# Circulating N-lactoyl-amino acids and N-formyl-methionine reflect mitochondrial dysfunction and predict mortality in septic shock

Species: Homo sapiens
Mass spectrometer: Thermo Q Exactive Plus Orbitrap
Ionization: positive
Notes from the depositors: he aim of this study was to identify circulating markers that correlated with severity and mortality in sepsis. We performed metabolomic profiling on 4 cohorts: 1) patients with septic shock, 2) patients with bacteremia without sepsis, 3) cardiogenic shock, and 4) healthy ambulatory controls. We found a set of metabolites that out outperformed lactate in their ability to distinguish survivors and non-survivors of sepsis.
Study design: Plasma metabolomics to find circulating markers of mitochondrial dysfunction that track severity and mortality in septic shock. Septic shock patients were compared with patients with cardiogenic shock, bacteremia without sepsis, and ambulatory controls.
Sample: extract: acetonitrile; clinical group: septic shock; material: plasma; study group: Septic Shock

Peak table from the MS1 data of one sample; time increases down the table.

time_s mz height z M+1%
362 184.073 2.7e5 - -
362 496.111 2.7e5 - -
362 199.990 2.6e5 - -
362 751.045 2.2e5 - -
362 260.074 2.0e5 - -
363 261.046 9.6e5 - -
363 217.082 8.6e5 - -
363 321.017 8.3e5 - -
363 239.064 7.1e5 - -
363 283.028 5.1e5 - -
363 403.020 3.7e5 - -
363 323.020 1.9e5 - -
364 200.975 2.3e5 - -
364 269.031 2.0e5 - -
365 331.111 7.7e5 - -
365 378.012 5.0e5 - -
365 353.093 5.0e5 - -
365 253.999 4.4e5 - -
365 309.129 4.2e5 - -
365 337.131 3.3e5 - -
365 833.901 1.9e5 - -
365 483.976 1.6e5 - -
366 296.009 1.3e6 - -
366 128.958 8.7e5 - -
366 384.073 8.6e5 - -
366 176.103 7.3e5 - -
366 302.070 7.0e5 - -
366 159.076 5.0e5 - -
366 170.092 4.3e5 - -
366 466.076 3.7e5 - -
366 548.078 3.1e5 - -
366 460.015 2.9e5 - -
366 336.001 2.7e5 - -
366 401.973 2.5e5 - -
366 80.948 1.7e5 - -
368 182.115 1.4e6 - -
368 175.071 3.4e5 - -
368 630.082 2.5e5 - -
368 197.053 2.4e5 - -
368 482.906 2.0e5 - -
